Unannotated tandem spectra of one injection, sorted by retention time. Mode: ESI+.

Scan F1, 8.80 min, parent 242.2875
(76.9269,2%)|(85.1019,22%)|(99.1157,3%)|(141.1650,3%)|(242.2861,100%)

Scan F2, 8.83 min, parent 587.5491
(87.0448,9%)|(117.0914,7%)|(153.1237,7%)|(177.1067,8%)|(190.9961,7%)|(241.0676,10%)|(247.9950,8%)|(271.1908,4%)|(309.2987,10%)|(323.1742,11%)
(370.8636,5%)|(406.3704,7%)|(428.2762,9%)|(428.9657,5%)|(558.0133,10%)|(560.0242,5%)|(580.4698,10%)|(583.0604,5%)|(585.4387,7%)|(586.0095,5%)
(587.5520,100%)

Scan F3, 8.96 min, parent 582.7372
(87.0420,44%)|(123.1162,48%)|(133.0879,33%)|(145.0845,35%)|(162.9086,34%)|(175.1257,35%)|(197.1225,39%)|(234.1913,37%)|(244.1796,50%)|(280.2667,40%)
(282.2822,100%)|(283.2828,55%)|(284.8197,44%)|(291.0680,39%)|(294.1415,40%)|(307.3180,34%)|(308.3013,41%)|(309.3066,44%)|(324.8203,34%)|(325.3178,51%)
(339.2886,33%)|(380.3307,34%)|(417.7719,34%)|(418.7988,37%)|(419.1043,50%)|(496.3315,41%)|(579.2499,40%)|(579.5411,48%)

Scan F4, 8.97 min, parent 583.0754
(87.0472,38%)|(117.0935,89%)|(119.0083,34%)|(186.1270,100%)|(193.1249,40%)|(204.1325,40%)|(220.1384,36%)|(229.1513,34%)|(244.1680,38%)|(249.0888,50%)
(259.1183,34%)|(262.2565,36%)|(263.2236,36%)|(282.2732,55%)|(283.2644,49%)|(314.1997,36%)|(315.2905,39%)|(324.2952,38%)|(359.2188,36%)|(371.2359,66%)
(413.9706,35%)|(447.3290,66%)|(558.0148,32%)|(563.5596,46%)|(577.0411,34%)|(580.4803,40%)|(581.0403,38%)|(581.3184,34%)

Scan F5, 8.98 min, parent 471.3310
(189.9859,10%)|(207.1169,7%)|(212.9796,6%)|(230.9906,8%)|(253.1640,7%)|(257.9408,7%)|(270.3022,8%)|(284.1725,6%)|(325.2779,10%)|(329.1916,7%)
(365.1494,7%)|(379.3078,5%)|(415.0383,5%)|(417.2530,7%)|(441.0399,8%)|(468.1870,8%)|(468.5481,6%)|(469.0191,7%)|(471.3279,100%)

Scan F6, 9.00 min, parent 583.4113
(87.0437,55%)|(117.0897,100%)|(133.0844,27%)|(175.1349,53%)|(215.1484,35%)|(244.1678,82%)|(253.2379,28%)|(255.1549,26%)|(280.8456,40%)|(281.2710,33%)
(282.2730,35%)|(285.2904,30%)|(302.6994,30%)|(310.3478,34%)|(319.1348,33%)|(341.3505,26%)|(356.9155,39%)|(361.0253,33%)|(409.2625,29%)|(487.3171,35%)
(545.3746,29%)|(559.0253,28%)|(563.2532,32%)|(563.5508,46%)|(580.3513,33%)|(581.5576,73%)|(581.6158,28%)|(581.7334,32%)

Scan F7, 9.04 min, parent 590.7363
(84.0440,3%)|(91.0554,2%)|(117.0906,3%)|(148.1244,4%)|(171.1202,3%)|(176.1364,3%)|(184.8877,3%)|(233.1712,5%)|(236.0670,4%)|(273.1852,3%)
(310.3105,7%)|(311.3190,4%)|(322.2304,4%)|(348.1407,3%)|(363.0515,3%)|(384.7410,2%)|(416.8248,2%)|(426.1019,2%)|(475.1795,4%)|(531.2469,6%)
(587.2994,7%)|(587.4818,5%)|(587.5510,100%)|(588.3961,8%)|(588.5573,67%)|(588.7571,4%)|(588.8890,4%)|(590.7316,8%)

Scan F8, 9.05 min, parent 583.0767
(82.0328,34%)|(89.0586,35%)|(117.0921,100%)|(127.1156,34%)|(157.1231,27%)|(186.1235,61%)|(191.9064,34%)|(214.1371,33%)|(216.1456,42%)|(229.1530,34%)
(280.2687,41%)|(282.2817,45%)|(283.2724,34%)|(296.2630,40%)|(313.1959,32%)|(327.3401,31%)|(331.1500,28%)|(331.7310,32%)|(336.9622,34%)|(475.1844,62%)
(505.3513,31%)|(523.1105,31%)|(525.3546,33%)|(531.3398,26%)|(544.3639,26%)|(545.3776,26%)|(579.5165,42%)|(581.2890,28%)

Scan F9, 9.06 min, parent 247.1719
(106.0865,8%)|(124.0869,100%)|(125.0915,24%)|(148.0853,10%)|(247.1683,49%)

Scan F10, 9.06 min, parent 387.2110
(123.1170,62%)|(209.1127,61%)|(226.2140,52%)|(226.9041,41%)|(232.1089,50%)|(341.1978,100%)|(371.2277,46%)|(385.2586,75%)

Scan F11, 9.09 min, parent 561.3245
(115.0764,3%)|(121.0641,4%)|(124.0879,9%)|(124.8327,4%)|(191.8975,3%)|(202.1682,4%)|(224.9323,4%)|(235.1883,3%)|(281.2959,19%)|(282.2802,100%)
(283.2887,10%)|(299.3047,13%)|(309.3310,6%)|(310.2326,3%)|(310.3105,97%)|(327.3302,5%)|(330.2169,4%)|(337.2260,3%)|(343.8992,4%)|(357.1967,3%)
(374.9930,3%)|(377.1376,4%)|(513.3782,3%)|(537.3402,4%)|(559.1261,3%)|(559.3816,29%)|(559.5213,6%)|(561.3257,23%)

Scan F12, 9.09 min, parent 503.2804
(123.0783,10%)|(149.0466,8%)|(206.9317,12%)|(317.1681,10%)|(361.2001,8%)|(447.4617,8%)|(457.2731,19%)|(458.2790,8%)|(500.3606,6%)|(500.5267,7%)
(501.0124,7%)|(501.3498,24%)|(503.2838,100%)

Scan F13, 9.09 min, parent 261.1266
(176.0613,8%)|(204.1301,5%)|(206.1082,6%)|(241.9677,7%)|(259.1169,8%)|(259.2971,11%)|(261.1301,100%)

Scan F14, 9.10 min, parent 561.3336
(103.0003,2%)|(124.0844,3%)|(150.1409,3%)|(195.9981,2%)|(281.2940,14%)|(282.2799,92%)|(283.2804,3%)|(299.3048,8%)|(308.9589,2%)|(309.2717,2%)
(309.3282,10%)|(310.3106,100%)|(310.7821,2%)|(311.3171,11%)|(314.2079,3%)|(319.1512,2%)|(327.2530,3%)|(327.3418,19%)|(399.1861,4%)|(515.3340,5%)
(515.9338,2%)|(558.1661,2%)|(558.4897,2%)|(559.3795,35%)|(559.4410,2%)|(559.5173,7%)|(559.5609,3%)|(561.3312,37%)

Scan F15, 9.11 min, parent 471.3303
(146.9106,9%)|(282.1782,10%)|(284.8128,8%)|(304.9459,7%)|(360.2930,6%)|(384.7428,7%)|(423.2744,8%)|(425.2793,5%)|(428.3142,6%)|(430.0930,8%)
(455.3275,5%)|(468.2706,8%)|(469.3212,7%)|(471.3283,100%)

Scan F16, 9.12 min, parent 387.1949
(142.1243,23%)|(167.0556,53%)|(203.1098,34%)|(222.1093,19%)|(243.0598,20%)|(283.1541,45%)|(284.1521,23%)|(338.3358,25%)|(339.3506,73%)|(341.1200,34%)
(341.1873,30%)|(342.1963,39%)|(385.2573,100%)|(385.2961,25%)|(385.4384,33%)

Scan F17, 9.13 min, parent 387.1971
(140.1512,6%)|(149.0220,9%)|(174.9938,5%)|(214.1823,10%)|(265.2491,7%)|(269.1101,9%)|(283.1461,7%)|(341.1949,9%)|(342.2188,12%)|(385.2534,29%)
(385.2960,18%)|(387.1996,100%)

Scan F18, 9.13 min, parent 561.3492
(80.9462,4%)|(87.0431,4%)|(124.0892,3%)|(142.8983,4%)|(190.8961,3%)|(281.2940,22%)|(282.2823,90%)|(283.2851,5%)|(285.9504,4%)|(299.3101,17%)
(305.0013,3%)|(309.3267,11%)|(310.2464,4%)|(310.3094,100%)|(311.3134,9%)|(313.3786,2%)|(327.3216,5%)|(330.2202,4%)|(355.8322,4%)|(391.1500,2%)
(401.2236,4%)|(410.3470,4%)|(457.2919,3%)|(514.3486,4%)|(548.0737,3%)|(558.8724,3%)|(559.3850,30%)|(559.5173,9%)

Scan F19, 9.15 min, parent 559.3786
(75.0446,10%)|(117.0891,8%)|(119.0906,10%)|(132.1039,10%)|(153.0860,12%)|(177.0698,7%)|(190.8998,9%)|(198.8600,5%)|(249.2014,8%)|(282.2820,14%)
(290.8344,6%)|(302.2581,8%)|(341.2003,7%)|(413.3033,7%)|(436.2375,8%)|(457.2897,8%)|(469.3148,5%)|(470.8772,8%)|(498.3437,9%)|(515.3298,7%)
(541.4050,5%)|(556.2118,5%)|(556.3710,8%)|(556.4315,8%)|(557.3696,14%)|(557.4324,6%)|(557.5385,7%)|(559.3793,100%)

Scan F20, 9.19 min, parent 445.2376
(204.9009,8%)|(225.0409,7%)|(226.0417,7%)|(278.1435,7%)|(284.8260,5%)|(331.1690,7%)|(399.2322,6%)|(400.2384,7%)|(443.0455,8%)|(443.3009,8%)
(443.3380,27%)|(445.2419,100%)

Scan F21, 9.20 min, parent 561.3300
(99.0467,6%)|(111.0812,8%)|(115.0770,8%)|(117.0922,9%)|(175.1314,5%)|(190.8981,7%)|(211.1396,6%)|(225.0569,6%)|(253.2717,8%)|(281.2989,13%)
(282.2836,40%)|(299.3013,13%)|(309.3314,13%)|(310.3134,45%)|(325.2860,5%)|(327.3436,17%)|(353.3090,8%)|(393.1522,5%)|(444.2683,7%)|(457.2642,7%)
(503.3107,6%)|(515.3158,6%)|(516.3203,5%)|(535.0167,5%)|(559.2640,11%)|(559.3856,100%)|(559.5269,9%)|(561.3248,88%)

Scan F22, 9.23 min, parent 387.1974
(80.9485,7%)|(258.0547,5%)|(284.1603,4%)|(302.9838,5%)|(318.8521,5%)|(339.3496,12%)|(341.1917,8%)|(342.2019,5%)|(368.2755,3%)|(385.1826,3%)
(385.2530,32%)|(385.2910,8%)|(387.2006,100%)

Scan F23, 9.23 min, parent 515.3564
(108.9887,7%)|(180.8672,7%)|(244.1703,6%)|(276.2774,6%)|(283.2747,15%)|(311.2974,10%)|(337.2398,7%)|(408.7540,4%)|(429.9521,7%)|(458.8261,12%)
(469.1895,5%)|(487.2649,8%)|(512.3461,6%)|(512.5056,5%)|(513.3870,8%)|(513.4204,7%)|(515.3560,100%)

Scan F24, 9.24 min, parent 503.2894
(87.0443,10%)|(169.0245,8%)|(201.1714,6%)|(268.1324,7%)|(355.1937,13%)|(362.7870,9%)|(391.0987,6%)|(399.2234,8%)|(452.1043,5%)|(457.2667,5%)
(463.0270,6%)|(500.3346,6%)|(501.2315,8%)|(501.2861,10%)|(501.3783,6%)|(503.2822,100%)

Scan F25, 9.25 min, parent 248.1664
(80.9492,5%)|(124.0880,100%)|(125.0898,16%)|(165.0051,6%)|(165.1125,15%)|(166.1182,6%)|(228.2278,5%)

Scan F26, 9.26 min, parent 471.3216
(185.1872,39%)|(221.0174,59%)|(273.9315,51%)|(300.7805,80%)|(301.9232,63%)|(303.2721,41%)|(329.1852,45%)|(411.2207,51%)|(427.2708,55%)|(451.2579,43%)
(468.2511,43%)|(469.3340,100%)|(469.4278,41%)

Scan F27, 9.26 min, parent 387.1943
(82.9449,5%)|(225.0435,5%)|(238.1093,5%)|(253.1441,5%)|(255.1250,4%)|(259.7249,4%)|(277.0365,4%)|(283.1547,4%)|(340.1128,4%)|(341.1937,12%)
(384.2842,4%)|(385.2519,14%)|(385.2753,12%)|(385.4756,9%)|(387.1990,100%)

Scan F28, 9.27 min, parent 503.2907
(87.0466,9%)|(164.2125,6%)|(168.0741,7%)|(189.1325,7%)|(229.1376,8%)|(265.1828,9%)|(300.1809,6%)|(311.0641,5%)|(312.2983,7%)|(399.2444,7%)
(457.2851,13%)|(500.2825,7%)|(500.3978,10%)|(500.4644,9%)|(500.9829,6%)|(501.2253,5%)|(501.3304,20%)|(501.3759,6%)|(503.2837,100%)

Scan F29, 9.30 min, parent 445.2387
(107.9684,15%)|(163.0993,6%)|(169.1013,5%)|(239.0002,7%)|(242.8558,9%)|(278.1443,6%)|(317.9158,5%)|(327.2530,7%)|(359.0215,6%)|(371.2244,6%)
(387.2024,4%)|(399.2371,33%)|(400.2274,7%)|(400.7262,6%)|(401.0971,6%)|(404.1874,5%)|(426.2929,8%)|(431.3737,7%)|(442.3209,7%)|(443.2978,24%)
(443.3330,15%)|(445.2403,100%)

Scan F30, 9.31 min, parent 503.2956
(122.1024,47%)|(124.0846,51%)|(128.9463,44%)|(190.9084,72%)|(253.1486,56%)|(280.1018,63%)|(337.1782,40%)|(399.2401,100%)|(412.2574,51%)|(457.2878,63%)
(500.3925,49%)|(500.4569,49%)|(501.3447,98%)

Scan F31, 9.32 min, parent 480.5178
(87.0445,11%)|(98.9761,7%)|(203.1302,6%)|(205.1552,5%)|(227.1995,4%)|(256.2706,6%)|(257.2653,7%)|(269.8649,7%)|(284.2881,8%)|(465.3805,16%)
(478.1950,8%)|(480.5134,100%)

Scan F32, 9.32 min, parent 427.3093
(90.9754,5%)|(119.0864,6%)|(187.1076,6%)|(246.2099,5%)|(307.2230,6%)|(309.2206,6%)|(321.6950,9%)|(325.1358,8%)|(359.2089,6%)|(372.3029,8%)
(385.3418,5%)|(400.2543,5%)|(425.3018,10%)|(427.3032,100%)

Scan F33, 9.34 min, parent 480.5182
(85.1034,4%)|(89.0617,4%)|(115.0818,7%)|(117.0906,6%)|(124.9380,7%)|(133.0817,4%)|(149.1300,4%)|(190.1359,4%)|(195.1215,3%)|(228.2364,8%)
(240.2691,3%)|(243.2192,6%)|(256.2624,4%)|(267.1641,4%)|(283.1871,8%)|(289.8731,4%)|(311.1431,4%)|(350.1284,6%)|(359.1998,4%)|(421.2468,3%)
(478.9874,3%)|(480.5131,100%)

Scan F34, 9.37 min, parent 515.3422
(106.9625,39%)|(135.0748,53%)|(138.0281,43%)|(168.9183,34%)|(180.8695,34%)|(181.9486,32%)|(185.1906,28%)|(190.9017,28%)|(207.9301,49%)|(229.2147,30%)
(256.2627,58%)|(275.2093,63%)|(283.2605,29%)|(290.8303,57%)|(291.8182,24%)|(340.2957,29%)|(346.0515,55%)|(392.7569,26%)|(395.2206,45%)|(425.7268,29%)
(460.2964,29%)|(470.9573,37%)|(498.4485,42%)|(512.3763,28%)|(512.5049,55%)|(513.2605,57%)|(513.3351,37%)|(513.5071,100%)

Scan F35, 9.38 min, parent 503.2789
(80.9479,19%)|(89.0308,9%)|(107.9671,7%)|(168.0639,6%)|(190.8909,5%)|(198.0207,7%)|(240.0594,5%)|(301.1799,7%)|(302.8211,10%)|(332.9875,7%)
(338.8026,6%)|(339.0092,6%)|(342.2005,7%)|(369.2102,6%)|(374.4399,11%)|(422.9535,11%)|(439.0194,8%)|(457.2693,18%)|(459.2880,7%)|(460.0718,6%)
(487.3345,10%)|(495.8683,6%)|(500.3163,6%)|(501.3213,8%)|(501.3643,9%)|(501.4878,8%)|(501.7390,5%)|(503.2826,100%)

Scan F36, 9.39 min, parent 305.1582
(109.0673,7%)|(236.9843,7%)|(257.1537,8%)|(261.0724,9%)|(303.1049,13%)|(303.1397,6%)|(305.1542,100%)

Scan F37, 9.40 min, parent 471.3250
(87.0341,85%)|(101.0236,82%)|(171.1433,68%)|(220.9722,76%)|(224.2319,65%)|(272.1129,59%)|(279.2317,62%)|(353.1562,74%)|(355.2506,85%)|(369.2310,59%)
(384.9911,56%)|(389.0063,65%)|(423.3303,65%)|(426.9344,53%)|(428.0261,65%)|(468.2488,50%)|(468.4461,100%)|(469.2194,62%)

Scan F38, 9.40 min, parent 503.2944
(80.9449,30%)|(154.0495,25%)|(190.9044,42%)|(201.0895,32%)|(221.2270,26%)|(292.2223,22%)|(359.1871,26%)|(399.2408,32%)|(438.1745,25%)|(457.2762,100%)
(467.5217,29%)|(500.3675,42%)|(501.2354,42%)|(501.3062,31%)|(501.3518,48%)|(501.3855,65%)

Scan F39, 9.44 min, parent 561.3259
(85.0627,11%)|(90.9784,10%)|(204.9245,9%)|(226.9472,7%)|(271.1519,8%)|(282.2825,49%)|(299.3021,8%)|(310.3130,84%)|(313.3673,5%)|(361.3246,16%)
(384.7676,10%)|(396.2295,8%)|(411.8425,6%)|(459.2664,7%)|(478.3405,8%)|(515.3171,12%)|(558.5289,6%)|(559.1785,6%)|(559.2460,8%)|(559.3852,78%)
(559.5190,25%)|(561.3245,100%)

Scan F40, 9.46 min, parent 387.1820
(121.0643,21%)|(225.0454,15%)|(227.0977,26%)|(271.1161,13%)|(322.3326,33%)|(341.1890,28%)|(343.1955,20%)|(385.2064,12%)|(385.2603,100%)|(385.3837,17%)

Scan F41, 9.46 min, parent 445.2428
(80.9464,7%)|(133.0853,7%)|(182.8565,6%)|(198.9984,9%)|(227.0705,6%)|(234.9765,5%)|(236.0618,8%)|(299.0704,7%)|(341.2030,12%)|(367.1810,5%)
(399.2226,6%)|(400.2364,5%)|(404.9337,5%)|(442.3251,7%)|(443.0703,7%)|(443.1702,5%)|(443.2862,12%)|(443.3336,26%)|(443.5230,5%)|(445.2374,100%)

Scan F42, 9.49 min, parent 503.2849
(82.9448,6%)|(87.0434,6%)|(158.0768,9%)|(165.1655,8%)|(166.0848,9%)|(176.0358,6%)|(262.1743,7%)|(268.9914,5%)|(291.1094,7%)|(313.2858,5%)
(316.7303,6%)|(319.0069,8%)|(399.2461,7%)|(409.0953,6%)|(411.2815,4%)|(437.2059,5%)|(457.2327,5%)|(485.3558,5%)|(500.2750,4%)|(500.3784,8%)
(501.3043,11%)|(501.3389,17%)|(501.5027,9%)|(503.2823,100%)

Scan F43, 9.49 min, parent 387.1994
(252.1992,4%)|(255.1181,5%)|(339.3477,3%)|(341.1966,13%)|(351.1616,4%)|(385.2539,25%)|(385.3089,13%)|(387.1990,100%)

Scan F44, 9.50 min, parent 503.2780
(137.1346,3%)|(138.0702,4%)|(165.1165,7%)|(167.1444,5%)|(176.0329,4%)|(203.1490,3%)|(247.2024,4%)|(356.1999,6%)|(411.2722,3%)|(420.2607,5%)
(425.1331,3%)|(427.2617,4%)|(444.3101,5%)|(457.2790,10%)|(470.1472,4%)|(500.3102,5%)|(500.9963,4%)|(501.3611,17%)|(503.2834,100%)

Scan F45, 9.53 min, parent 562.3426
(170.9808,7%)|(268.1862,5%)|(269.2247,5%)|(281.2907,8%)|(282.2786,52%)|(299.3022,5%)|(300.3044,5%)|(308.7256,5%)|(309.3368,7%)|(310.3099,66%)
(311.3050,8%)|(312.3127,5%)|(327.3356,8%)|(328.3472,8%)|(387.3822,5%)|(402.0709,5%)|(415.3866,6%)|(429.1588,8%)|(515.3262,8%)|(543.0718,7%)
(556.5073,5%)|(559.3787,100%)|(559.5157,44%)|(559.7970,6%)|(559.8582,7%)|(560.3870,53%)|(560.5142,21%)|(562.3347,53%)

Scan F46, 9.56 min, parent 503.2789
(123.0431,7%)|(140.0705,6%)|(190.9023,5%)|(227.0860,6%)|(276.9911,9%)|(278.8732,5%)|(289.8523,7%)|(340.9010,6%)|(407.2946,8%)|(445.2820,7%)
(457.2710,21%)|(458.2747,13%)|(464.9326,5%)|(464.9899,6%)|(497.8297,5%)|(501.3251,12%)|(501.3451,18%)|(501.4983,7%)|(503.2824,100%)

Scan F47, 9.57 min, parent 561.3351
(125.0301,6%)|(175.1310,5%)|(192.1370,7%)|(225.8778,7%)|(226.9465,6%)|(242.9459,6%)|(282.2787,34%)|(294.7010,9%)|(310.2719,7%)|(311.2866,6%)
(318.3483,6%)|(337.0831,5%)|(363.2328,6%)|(391.0108,6%)|(392.9854,5%)|(393.1469,6%)|(394.6548,10%)|(450.9024,5%)|(457.2803,5%)|(515.3309,7%)
(516.2757,5%)|(558.4000,8%)|(558.4423,8%)|(559.1367,6%)|(559.2880,7%)|(559.3817,100%)|(559.4493,5%)|(559.5162,51%)

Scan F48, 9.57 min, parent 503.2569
(89.0619,33%)|(121.0282,44%)|(135.1185,42%)|(184.8909,22%)|(189.1286,34%)|(216.9181,40%)|(219.0305,34%)|(251.1378,27%)|(261.0521,23%)|(275.1035,37%)
(282.8225,38%)|(332.9255,45%)|(379.2108,30%)|(399.2460,26%)|(400.2405,62%)|(424.3929,23%)|(457.2728,100%)|(458.2834,34%)|(459.2853,31%)|(491.1949,27%)
(501.3753,90%)

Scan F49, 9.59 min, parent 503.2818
(192.1727,7%)|(209.1047,7%)|(253.1041,11%)|(268.2979,6%)|(284.3024,7%)|(333.1996,5%)|(335.1428,6%)|(337.1575,4%)|(399.2321,12%)|(413.0213,6%)
(418.2604,5%)|(437.1951,15%)|(466.2557,5%)|(501.1660,6%)|(501.3234,13%)|(501.3867,5%)|(503.2852,100%)

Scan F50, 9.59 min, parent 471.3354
(87.0415,11%)|(133.0848,7%)|(188.0004,6%)|(195.1360,6%)|(221.1377,8%)|(242.2807,9%)|(386.9854,8%)|(468.5377,10%)|(469.0520,13%)|(469.2167,5%)
(469.2780,10%)|(469.3498,5%)|(469.3802,12%)|(471.3324,100%)

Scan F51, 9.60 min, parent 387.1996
(80.9482,6%)|(192.0011,7%)|(243.9480,6%)|(250.1841,5%)|(258.9973,6%)|(280.8506,7%)|(283.1579,7%)|(295.1294,5%)|(311.2234,9%)|(322.3252,5%)
(340.1119,5%)|(341.1927,26%)|(341.9760,10%)|(345.1347,5%)|(385.2600,44%)|(385.3440,5%)|(387.2020,100%)

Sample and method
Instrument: maXis
Study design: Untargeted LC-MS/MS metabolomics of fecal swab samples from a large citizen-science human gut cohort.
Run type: blank
Data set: AmericanGut3K dataset
